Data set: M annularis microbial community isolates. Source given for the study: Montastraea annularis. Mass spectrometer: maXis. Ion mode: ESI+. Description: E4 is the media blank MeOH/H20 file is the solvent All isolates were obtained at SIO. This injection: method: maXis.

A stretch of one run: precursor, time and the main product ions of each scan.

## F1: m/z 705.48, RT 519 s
705.47, 100 / 177.13, 22 / 522.30, 16 / 527.77, 13 / 661.72, 13 / 522.78, 12 / 576.39, 12 / 595.76, 11 / 523.19, 11 / 664.79, 11 / 577.01, 10 / 370.79, 9 / 391.24, 9 / 446.19, 9 / 640.71, 9 / 702.42, 9 / 413.34, 9 / 384.40, 9 / 644.79, 9 / 576.44, 8 / 623.76, 8 / 645.82, 8 / 472.78, 8 / 490.65, 8 / 584.79, 8 / 681.23, 8 / 545.09, 8 / 515.47, 7 / 454.83, 7 / 485.81, 7 / 550.33, 7 / 702.94, 7 / 674.74, 6 / 679.82, 6 / 705.27, 6 / 660.72, 6

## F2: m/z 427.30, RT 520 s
427.30, 100 / 381.37, 40 / 358.86, 39 / 303.88, 36 / 281.39, 35 / 368.86, 33 / 312.09, 33 / 390.86, 31 / 362.87, 29 / 330.91, 28 / 284.34, 27 / 318.91, 27 / 364.91, 27 / 355.86, 26 / 391.85, 25 / 367.89, 24 / 186.92, 23 / 425.30, 23 / 352.46, 22 / 180.45, 22 / 311.29, 22 / 336.88, 22 / 399.03, 22 / 241.16, 21 / 320.90, 21 / 323.27, 21 / 427.21, 19 / 296.88, 17 / 357.23, 17 / 413.15, 17 / 419.90, 17 / 425.42, 14 / 298.87, 14 / 363.22, 14 / 382.65, 14 / 392.86, 11

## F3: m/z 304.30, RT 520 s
304.30, 100 / 263.94, 83 / 289.40, 69 / 295.58, 68 / 205.02, 64 / 213.24, 64 / 294.94, 61 / 263.89, 59 / 174.91, 56 / 227.10, 53 / 202.90, 52 / 214.91, 52 / 216.92, 52 / 256.93, 49 / 202.13, 48 / 263.91, 48 / 276.13, 48 / 283.86, 45 / 304.26, 45 / 266.63, 41 / 245.90, 39 / 302.19, 35 / 286.92, 29 / 299.43, 25 / 259.41, 23 / 272.41, 20 / 252.37, 16 / 132.53, 8

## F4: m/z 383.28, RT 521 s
383.28, 100 / 341.87, 46 / 381.26, 39 / 314.90, 33 / 355.67, 32 / 312.88, 31 / 335.92, 30 / 140.91, 29 / 363.05, 26 / 259.08, 25 / 368.88, 25 / 160.92, 25 / 326.16, 25 / 333.88, 25 / 232.93, 24 / 278.87, 24 / 321.90, 24 / 331.22, 24 / 361.89, 24 / 340.89, 23 / 166.60, 23 / 240.88, 23 / 316.92, 22 / 316.88, 22 / 318.90, 21 / 227.11, 19 / 383.10, 19 / 260.85, 19 / 300.89, 19 / 295.19, 18 / 214.41, 18 / 214.91, 18 / 278.90, 16 / 117.31, 15 / 317.86, 15 / 280.14, 15

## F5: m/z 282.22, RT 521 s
282.22, 100 / 134.10, 38 / 260.05, 27 / 252.94, 27 / 237.60, 19 / 197.95, 19 / 234.97, 19 / 251.90, 19 / 267.77, 19 / 183.90, 18 / 191.04, 17 / 242.95, 17 / 269.92, 17 / 271.44, 16 / 221.93, 16 / 241.25, 16 / 208.18, 16 / 262.41, 16 / 178.17, 15 / 101.03, 14 / 253.02, 14 / 271.93, 14 / 135.12, 13 / 233.94, 13 / 267.93, 13 / 226.93, 12 / 243.23, 12 / 265.18, 12 / 282.26, 11 / 255.88, 10 / 282.13, 9 / 212.92, 5 / 282.38, 4 / 266.93, 3

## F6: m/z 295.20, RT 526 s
257.25, 100 / 295.19, 44 / 232.93, 28 / 223.13, 25 / 242.08, 23 / 247.10, 22 / 105.94, 21 / 239.24, 21 / 158.74, 21 / 285.73, 20 / 111.12, 20 / 215.93, 20 / 223.10, 20 / 281.07, 19 / 116.93, 18 / 166.04, 18 / 233.19, 18 / 257.96, 18 / 125.94, 17 / 183.29, 17 / 254.07, 17 / 295.26, 17 / 233.94, 16 / 278.90, 16 / 275.26, 15 / 215.09, 15 / 221.12, 15 / 257.43, 15 / 175.30, 14 / 250.93, 14 / 256.38, 13 / 277.19, 13 / 279.22, 13 / 158.93, 13 / 263.06, 13 / 233.47, 12

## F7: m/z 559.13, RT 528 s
559.13, 100 / 559.43, 19 / 350.71, 19 / 559.38, 19 / 556.34, 17 / 300.55, 16 / 301.22, 16 / 464.31, 14 / 482.07, 14 / 500.78, 14 / 513.12, 14 / 413.32, 13 / 483.95, 13 / 514.01, 13 / 389.18, 13 / 514.27, 13 / 559.27, 13 / 495.85, 12 / 523.44, 12 / 507.70, 12 / 522.63, 12 / 555.35, 12 / 475.32, 12 / 548.78, 12 / 435.14, 12 / 519.52, 12 / 514.12, 11 / 557.35, 11 / 384.09, 11 / 428.68, 11 / 542.12, 11 / 557.39, 11 / 320.93, 10 / 379.03, 10 / 342.14, 10 / 515.86, 10

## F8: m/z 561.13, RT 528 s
559.13, 100 / 561.12, 39 / 559.40, 24 / 458.37, 23 / 468.27, 20 / 559.07, 18 / 402.54, 18 / 356.90, 17 / 457.31, 17 / 354.66, 17 / 520.37, 17 / 509.74, 16 / 525.61, 16 / 389.81, 15 / 406.35, 15 / 559.36, 15 / 437.20, 15 / 495.25, 15 / 544.11, 15 / 413.72, 14 / 441.86, 14 / 487.94, 14 / 501.00, 13 / 493.14, 13 / 556.12, 13 / 561.41, 13 / 432.85, 12 / 320.90, 11 / 558.36, 11 / 218.82, 9 / 255.71, 8 / 552.32, 6 / 411.91, 5 / 555.06, 5 / 557.04, 5

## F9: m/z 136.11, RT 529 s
136.11, 100 / 121.54, 79 / 136.08, 53 / 120.08, 46 / 121.09, 46 / 134.07, 46 / 121.91, 38

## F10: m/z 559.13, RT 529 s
559.13, 100 / 473.56, 12 / 275.44, 12 / 551.77, 11 / 512.75, 11 / 522.80, 11 / 497.79, 10 / 501.24, 10 / 513.70, 10 / 143.00, 10 / 410.79, 9 / 352.90, 9 / 358.86, 9 / 419.50, 9 / 539.80, 9 / 227.15, 9 / 408.05, 9 / 421.89, 9 / 462.82, 9 / 467.81, 9 / 282.70, 8 / 416.93, 8 / 495.83, 8 / 559.44, 8 / 232.93, 8 / 354.57, 8 / 283.40, 8 / 290.93, 8 / 432.20, 8 / 499.13, 8 / 260.92, 7 / 395.84, 7 / 162.91, 7 / 405.23, 7 / 505.16, 7 / 537.75, 7

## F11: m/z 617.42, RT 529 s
617.42, 100 / 466.86, 33 / 591.42, 28 / 599.44, 28 / 199.09, 27 / 333.24, 27 / 581.81, 26 / 610.69, 26 / 492.48, 24 / 553.20, 24 / 617.31, 24 / 585.42, 24 / 591.79, 24 / 598.79, 23 / 470.30, 21 / 485.70, 21 / 547.09, 21 / 334.88, 20 / 349.83, 20 / 598.49, 20 / 578.11, 19 / 552.10, 19 / 606.24, 19 / 330.88, 18 / 416.88, 18 / 554.74, 18 / 315.06, 16 / 614.40, 16 / 569.82, 16 / 311.60, 15 / 341.23, 15 / 415.13, 15 / 466.21, 15 / 573.51, 15 / 592.42, 15 / 614.36, 15

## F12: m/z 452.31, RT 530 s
452.31, 100 / 405.17, 32 / 360.03, 29 / 273.88, 29 / 180.93, 27 / 397.85, 27 / 426.01, 25 / 144.00, 25 / 412.00, 24 / 197.02, 23 / 422.03, 23 / 430.88, 23 / 450.73, 23 / 433.01, 22 / 421.21, 21 / 425.23, 20 / 428.19, 20 / 341.23, 19 / 387.24, 18 / 337.88, 17 / 390.36, 16 / 416.84, 16 / 360.26, 15 / 412.56, 15 / 301.88, 14 / 323.23, 14 / 414.85, 14 / 444.21, 14 / 372.26, 12 / 360.20, 10 / 428.05, 8 / 354.87, 6 / 199.44, 5 / 197.70, 3 / 257.28, 3
